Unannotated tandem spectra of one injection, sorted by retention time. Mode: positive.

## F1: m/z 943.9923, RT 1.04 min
strong (>30%): 943.990
medium (5-30%): 386.476 409.933 424.483 430.832 480.477 740.662 749.258 761.050 763.848 901.993
weak (<5%): 406.045 433.481 537.384 595.778 622.107 675.768 677.998

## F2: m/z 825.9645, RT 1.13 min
strong (>30%): 825.969
medium (5-30%): 187.033 386.904 392.882 404.994 442.297 462.222 498.877 571.004 583.549 583.957 587.024 658.630 659.906 746.115 747.045 750.114 822.020

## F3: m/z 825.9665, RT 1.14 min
strong (>30%): 825.964
medium (5-30%): 271.982 283.105 338.957 350.100 450.858 550.170 662.179 693.932 695.946 715.009 738.096 822.049
weak (<5%): 431.216 468.827 596.799 687.766 779.236

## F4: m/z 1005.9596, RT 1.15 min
strong (>30%): 943.992 1005.953
medium (5-30%): 250.164 251.165 494.683 605.479 620.866 633.058 660.482 720.783 746.390 751.008 755.089 758.926 769.809 773.848 836.198 945.007

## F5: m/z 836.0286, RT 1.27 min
strong (>30%): 808.000 836.036
medium (5-30%): 239.086 319.093 353.021 431.080 455.018 519.117 523.054 543.015 570.106 570.209 580.880 580.953 583.988 705.802 809.031 809.082

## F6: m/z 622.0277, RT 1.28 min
strong (>30%): 622.028
medium (5-30%): 249.156 311.126 315.849 316.968 352.003 365.026 384.959 386.143 393.106 433.468 455.978 457.966 462.897 540.008 543.176 589.348 593.578

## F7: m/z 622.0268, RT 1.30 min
strong (>30%): 622.028
medium (5-30%): 249.155 281.121 290.943 321.012 326.981 330.071 349.973 363.944 365.009 466.025 477.989 481.202 495.032 497.102 500.147 537.115 540.016

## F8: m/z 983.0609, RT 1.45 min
strong (>30%): 922.012 923.016
medium (5-30%): 210.964 215.977 331.944 344.094 526.425 533.538 609.193 690.772 700.069 702.446 703.853 745.026 762.974 771.553 790.044 945.014

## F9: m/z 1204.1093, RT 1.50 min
strong (>30%): 283.104 943.993
medium (5-30%): 284.108 301.123 569.197 600.449 909.502 922.031 944.992 946.008 959.502 963.798 1006.948
weak (<5%): 689.969 714.116 774.871 823.994 1008.010

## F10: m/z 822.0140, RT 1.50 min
strong (>30%): 822.018
medium (5-30%): 280.206 306.228 315.007 324.117 328.106 351.232 357.903 471.876 476.038 534.980 567.152 577.975 581.126 623.570 635.625 673.992 737.309

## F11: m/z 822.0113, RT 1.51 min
strong (>30%): 259.057 392.880 441.142 451.004 454.999 487.211 502.511 510.013 546.805 548.005 588.829 594.917 607.919 609.192 615.089 674.095 686.854 822.013

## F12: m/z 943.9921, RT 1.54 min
strong (>30%): 943.993
medium (5-30%): 251.122 283.104 309.193 404.488 449.951 489.989 507.493 517.604 681.062 847.887 902.061 940.966
weak (<5%): 489.010 593.057 619.785 776.712 941.486

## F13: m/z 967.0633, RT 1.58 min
strong (>30%): 922.011
medium (5-30%): 283.104 323.966 330.996 537.904 576.953 590.083 596.133 603.014 609.035 642.538 664.558 669.864 707.997 714.853 731.156 751.165 903.031

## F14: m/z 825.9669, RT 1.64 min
strong (>30%): 825.966
medium (5-30%): 239.085 331.157 417.038 521.905 524.095 529.084 560.061 567.097 582.922 695.930 708.015 731.041 822.019
weak (<5%): 408.070 694.955 822.999 824.002

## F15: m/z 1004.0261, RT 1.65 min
strong (>30%): 943.992 944.992
medium (5-30%): 175.041 217.099 362.054 451.890 462.124 499.083 513.554 543.482 606.055 647.375 670.440 727.853 790.014 838.976 922.012 943.892

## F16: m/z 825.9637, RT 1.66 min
strong (>30%): 825.970
medium (5-30%): 328.097 556.257 593.071 664.981 694.001 735.122 822.010 822.990 823.041
weak (<5%): 359.212 396.824 486.991 527.210 600.058 652.985 682.845 824.031

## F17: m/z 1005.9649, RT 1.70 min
strong (>30%): 1005.957
medium (5-30%): 149.158 341.209 412.049 418.841 507.168 547.523 549.952 581.996 591.968 682.914 739.026 762.455 820.533 922.013 925.029 943.991 945.004

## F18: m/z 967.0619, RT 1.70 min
strong (>30%): 922.008 923.017
medium (5-30%): 247.095 299.204 375.828 420.424 525.842 559.930 603.219 625.857 693.055 698.748 711.063 730.088 736.177 770.262 789.999 793.138

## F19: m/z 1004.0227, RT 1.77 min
strong (>30%): 943.991
medium (5-30%): 251.080 382.028 407.921 434.523 510.517 520.836 547.518 549.194 602.715 630.190 712.738 746.904 815.770 885.149 889.054 904.022 944.997

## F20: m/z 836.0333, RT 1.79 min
strong (>30%): 807.993 836.042
medium (5-30%): 360.914 370.005 438.933 520.017 544.951 572.692 573.739 598.411 600.097 606.175 621.018 634.888 636.121 757.048 806.085 809.017

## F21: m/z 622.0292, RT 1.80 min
strong (>30%): 622.025
medium (5-30%): 231.095 337.202 349.966 355.004 367.974 399.070 430.764 438.996 457.977 469.064 476.984 494.822 495.164 496.005 515.941 540.010 601.133

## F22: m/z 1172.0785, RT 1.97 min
strong (>30%): 944.000
medium (5-30%): 250.101 251.075 252.087 253.172 281.146 510.895 624.824 773.076 790.825 835.821 897.639 909.765 916.733 944.984 958.902 981.952 1015.104

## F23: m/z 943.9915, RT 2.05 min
strong (>30%): 943.997
medium (5-30%): 346.093 368.979 386.965 403.399 424.473 443.486 451.482 480.498 508.008 541.785 609.928 629.860 682.760 730.636 732.956 902.000 922.130

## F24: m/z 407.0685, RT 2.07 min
strong (>30%): 215.029
medium (5-30%): 212.030 215.098 216.027 217.029 236.822 256.937 259.007 260.935 317.198 335.190 362.100 394.964

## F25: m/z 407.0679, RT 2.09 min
strong (>30%): 215.027 216.033
medium (5-30%): 217.016 217.278 224.044 248.938 262.927 267.015 273.959 289.064 291.065 299.007 311.002 362.067 368.289 369.902 372.018

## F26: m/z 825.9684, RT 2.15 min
strong (>30%): 825.965
medium (5-30%): 400.826 452.981 471.907 479.995 480.945 490.076 528.837 533.096 544.121 550.844 571.004 581.941 636.036 687.026 793.047 822.059 823.024

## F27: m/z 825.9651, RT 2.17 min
strong (>30%): 825.968
medium (5-30%): 255.118 395.284 822.022
weak (<5%): 216.025 274.013 363.149 473.935 528.457 535.978 581.934 586.731 590.699 644.812 660.119 693.939 711.956 823.016

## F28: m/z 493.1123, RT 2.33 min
strong (>30%): 301.073
medium (5-30%): 175.001 215.033 216.029 226.024 298.129 302.074 303.044 319.082 376.920 382.138 392.113 393.103 394.089 412.105 429.147 465.183 490.340

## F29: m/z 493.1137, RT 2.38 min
strong (>30%): 301.074
medium (5-30%): 215.030 226.023 231.016 299.102 302.073 303.069 331.127 331.215 337.030 338.767 345.005 357.233 375.197 384.121 395.165 401.826 412.093

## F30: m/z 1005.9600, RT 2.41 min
strong (>30%): 943.981 1005.965
medium (5-30%): 280.943 329.188 490.874 604.157 640.912 655.210 700.470 752.268 758.905 816.576 829.395 830.038 886.388 923.036 928.668 944.995

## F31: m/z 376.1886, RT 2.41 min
strong (>30%): 205.095 376.188
medium (5-30%): 190.115 230.969 232.084 257.165 274.166 288.183 289.160 290.169 314.182 328.199 329.182 332.031 332.191 333.298 334.175 337.208

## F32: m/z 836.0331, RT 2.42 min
strong (>30%): 808.005 836.031
medium (5-30%): 232.145 279.093 293.078 323.055 541.536 548.952 558.842 588.216 588.576 618.404 621.861 692.655 703.016 742.078 796.722 809.001

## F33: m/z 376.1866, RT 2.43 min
strong (>30%): 205.100 376.190
medium (5-30%): 190.072 192.101 204.099 206.106 221.114 222.949 242.116 253.152 258.137 271.137 284.113 286.158 289.153 332.194 334.181 361.159

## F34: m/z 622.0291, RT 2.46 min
strong (>30%): 622.029
medium (5-30%): 215.114 227.950 230.877 311.185 317.032 349.069 360.058 393.165 422.088 425.906 468.042 475.985 476.778 477.019 477.990 540.007 560.067

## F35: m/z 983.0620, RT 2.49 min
strong (>30%): 922.005
medium (5-30%): 297.931 429.043 551.098 594.062 602.895 651.055 671.247 689.510 690.028 725.003 771.480 780.108 885.276 888.903 900.616 923.013 944.024

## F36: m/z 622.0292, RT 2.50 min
strong (>30%): 622.027
medium (5-30%): 203.077 232.918 256.056 268.920 282.146 289.956 301.087 378.069 384.998 391.975 425.911 458.105 540.007 543.879 559.082 588.201 606.903

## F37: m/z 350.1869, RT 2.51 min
strong (>30%): 214.135 235.112 240.049 242.997 249.026 261.176 264.024 282.155 288.060 303.177 331.180

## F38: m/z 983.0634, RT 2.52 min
strong (>30%): 922.006 923.014
medium (5-30%): 217.082 259.133 279.091 520.081 582.079 586.908 634.058 639.937 648.228 652.996 655.121 690.167 790.558 881.121 883.005 943.987

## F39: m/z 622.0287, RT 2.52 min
strong (>30%): 622.026
medium (5-30%): 178.045 246.924 254.906 271.936 284.114 301.065 365.049 380.180 387.175 407.089 411.103 443.440 448.948 455.985 481.162 512.691 587.313

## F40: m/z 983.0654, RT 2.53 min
strong (>30%): 922.003
medium (5-30%): 402.977 438.988 464.802 582.107 629.051 651.139 658.764 712.675 720.179 766.585 803.001 806.520 861.076 923.031 924.012 936.392 943.984

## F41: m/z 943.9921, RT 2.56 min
strong (>30%): 943.989
medium (5-30%): 349.094 386.959 407.077 497.655 498.494 577.020 586.819 618.096 630.951 640.031 642.134 657.967 660.236 707.824 712.921 761.667 902.004

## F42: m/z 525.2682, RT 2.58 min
strong (>30%): 244.128
medium (5-30%): 212.137 227.110 245.137 266.073 270.183 272.940 293.094 295.106 301.072 302.949 333.118 341.239 344.199 371.088 378.983 392.057 411.094

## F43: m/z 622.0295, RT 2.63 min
strong (>30%): 622.029
medium (5-30%): 265.897 290.925 327.020 397.847 415.968 439.152 459.057 459.081 475.993 496.110 524.886 539.996 541.023 543.196 553.327 556.005 587.963

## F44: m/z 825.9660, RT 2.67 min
strong (>30%): 825.974
medium (5-30%): 282.105 301.118 317.113 340.109 344.828 405.001 460.244 467.161 527.175 547.252 553.654 620.174 677.947 694.978 699.277 759.258 822.035

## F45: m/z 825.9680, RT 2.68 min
strong (>30%): 825.965
medium (5-30%): 206.920 282.103 300.112 329.027 512.583 516.532 520.885 540.468 598.729 615.048 646.184 663.002 691.819 693.987 701.120 728.515 822.022

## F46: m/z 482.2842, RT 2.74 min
strong (>30%): 201.123
medium (5-30%): 184.094 202.119 207.008 229.099 266.080 270.870 286.110 301.001 316.949 318.952 324.222 332.976 347.206 369.815 396.027 435.166 441.034

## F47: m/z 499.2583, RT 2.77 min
strong (>30%): 474.215
medium (5-30%): 217.125 218.118 219.159 220.074 263.138 264.029 296.161 300.150 302.140 314.166 346.157 363.180 364.908 423.841 446.209 473.207 480.690

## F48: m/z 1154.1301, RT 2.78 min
strong (>30%): 943.988
medium (5-30%): 232.095 389.126 510.989 514.056 592.300 595.488 610.968 714.679 729.048 784.484 786.423 815.985 835.062 851.457 945.004 957.801 1039.354

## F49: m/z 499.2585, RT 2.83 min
strong (>30%): 217.110 314.170 346.157 446.221 474.211 475.222
medium (5-30%): 199.139 315.168 318.156 347.152 348.204 363.190 368.394 370.169 424.472 440.704 447.221 476.204

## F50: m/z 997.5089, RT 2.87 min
strong (>30%): 684.352 685.349 997.504
medium (5-30%): 314.172 346.145 474.215 475.216 503.036 524.303 539.407 652.380 656.353 657.355 668.854 731.750 734.651 831.370 922.023

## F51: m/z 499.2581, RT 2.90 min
strong (>30%): 217.118 314.172 346.150 474.210
medium (5-30%): 191.081 208.110 218.125 266.127 272.140 315.170 328.680 339.207 363.175 446.210 453.201 475.210
weak (<5%): 347.153 364.186

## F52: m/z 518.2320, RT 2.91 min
strong (>30%): 392.175 467.699 468.206 487.234 487.729 496.216 518.231
medium (5-30%): 209.094 364.674 385.193 414.194 419.184 419.678 458.707 478.711 488.240 496.721 509.215

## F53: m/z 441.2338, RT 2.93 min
strong (>30%): 229.155 438.238 439.241
medium (5-30%): 173.113 176.068 193.128 213.117 230.077 233.131 246.147 248.063 254.105 255.188 266.130 314.657 326.144 353.675 412.217

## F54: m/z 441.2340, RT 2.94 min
strong (>30%): 438.236 439.239
medium (5-30%): 174.052 181.073 183.097 213.093 213.123 226.920 229.156 230.109 230.159 232.925 235.147 239.097 279.133 282.148 327.227 437.243

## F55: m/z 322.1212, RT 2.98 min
strong (>30%): 217.081 235.091
medium (5-30%): 178.092 181.071 185.090 189.041 218.082 220.064 225.101 227.119 280.107 280.129 282.134 284.136 310.133 320.139 322.120
weak (<5%): 244.141

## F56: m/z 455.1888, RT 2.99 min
strong (>30%): 239.088
medium (5-30%): 196.171 212.167 227.049 229.156 247.133 248.113 254.976 304.144 329.112 352.090 356.848 419.265 423.711 424.281 436.172 453.165 453.209

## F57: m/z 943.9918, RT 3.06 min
strong (>30%): 943.995
medium (5-30%): 267.109 351.065 365.010 368.455 424.994 433.980 438.776 496.123 499.000 506.080 555.059 566.459 585.041 600.072 616.489 678.115 881.969

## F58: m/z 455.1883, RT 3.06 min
strong (>30%): 239.087
medium (5-30%): 186.119 233.033 237.205 240.093 241.096 257.186 269.103 269.121 277.090 283.081 287.097 336.952 368.926 392.150 453.176
weak (<5%): 299.052 379.240

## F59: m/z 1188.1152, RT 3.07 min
strong (>30%): 267.112 944.003
medium (5-30%): 229.095 268.114 489.097 544.625 742.345 773.422 793.991 814.387 875.758 879.203 944.979 945.037 964.680 1078.233 1130.995 1157.506

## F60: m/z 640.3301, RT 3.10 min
strong (>30%): 198.121 415.220
medium (5-30%): 197.133 243.130 256.124 284.121 302.135 350.656 394.097 395.070 397.206 399.988 403.235 411.140 416.226 417.226 457.928 524.911

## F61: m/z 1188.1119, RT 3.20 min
strong (>30%): 267.108 943.992
medium (5-30%): 263.136 268.116 592.968 607.442 644.013 729.175 737.550 746.569 748.365 752.038 945.009 945.992 1023.999
weak (<5%): 677.566 822.981 994.230

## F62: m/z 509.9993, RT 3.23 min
strong (>30%): 207.016 263.175 267.115 268.034 277.109 278.044 285.129 290.060 303.089 319.099 375.185 377.461 383.214 386.464 389.171 389.673 396.192 442.984

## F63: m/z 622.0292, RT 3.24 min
strong (>30%): 209.128 622.028
medium (5-30%): 229.009 262.986 265.121 282.003 369.101 371.963 384.008 385.063 421.037 436.374 459.442 478.101 540.013 578.290 582.171 586.214

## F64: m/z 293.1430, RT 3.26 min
strong (>30%): 271.136 277.098 293.140
medium (5-30%): 183.088 202.106 217.080 233.072 242.136 244.092 250.081 250.117 251.073 257.083 259.082 273.124 278.092 279.105 286.914

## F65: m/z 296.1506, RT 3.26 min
strong (>30%): 181.018 186.095 197.047 204.112 216.184 217.159 235.026 235.149 241.128 249.129 253.029 257.246 258.967 264.117 269.131 277.149 282.111 294.139

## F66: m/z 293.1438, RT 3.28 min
strong (>30%): 271.129 293.146
medium (5-30%): 183.049 189.043 197.078 202.126 216.118 218.101 221.907 227.103 233.069 249.113 251.079 272.130 277.095
weak (<5%): 203.064 252.100 274.091

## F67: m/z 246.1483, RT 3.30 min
strong (>30%): 237.144 246.147
medium (5-30%): 174.109 175.125 182.155 193.005 203.095 219.139 228.142 228.237 232.104 238.144
weak (<5%): 215.135 237.744

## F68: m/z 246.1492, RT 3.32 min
strong (>30%): 237.143 246.148
medium (5-30%): 179.078 196.100 200.144 226.997 228.139
weak (<5%): 161.038 203.096 215.135

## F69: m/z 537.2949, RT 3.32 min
strong (>30%): 491.292 492.288
medium (5-30%): 226.964 254.111 264.209 267.000 279.123 308.093 311.119 345.043 378.142 425.252 450.230 454.946 467.145 467.722 494.289 501.104

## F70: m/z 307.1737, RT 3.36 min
strong (>30%): 170.120 176.030 178.019 187.075 191.081 197.119 207.098 216.122 219.014 221.881 251.087 260.238 261.119 265.110 271.087 287.148 289.167 305.289

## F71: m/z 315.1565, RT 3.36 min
strong (>30%): 293.144 315.157
medium (5-30%): 174.075 183.077 189.046 196.087 218.092 218.108 227.095 233.071 249.118 251.079 258.101 259.088 271.132 277.094 293.053 295.135

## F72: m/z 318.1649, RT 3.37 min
strong (>30%): 164.987 172.108 196.083 218.155 225.012 233.066 234.088 242.112 265.033 272.132 273.151 277.091 283.131 315.163 316.156 316.201
medium (5-30%): 248.171 286.098

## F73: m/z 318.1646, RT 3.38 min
strong (>30%): 183.078 183.107 185.097 189.047 207.054 215.070 217.124 221.034 254.090 257.059 266.163 271.123 273.094 273.163 281.090 294.144 315.161 316.128

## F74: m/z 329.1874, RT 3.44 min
strong (>30%): 201.008 201.133 207.201 221.078 226.056 251.138 269.166 271.256 277.024 277.047 281.126 291.257 303.152 308.168 311.124 311.194 327.038
medium (5-30%): 295.107

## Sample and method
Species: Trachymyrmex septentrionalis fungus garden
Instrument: maXis
Extract: dichloromethane/methanol
Method: C18 reversed phase, ESI, maXis Q-TOF
Material: fungus garden
Dataset: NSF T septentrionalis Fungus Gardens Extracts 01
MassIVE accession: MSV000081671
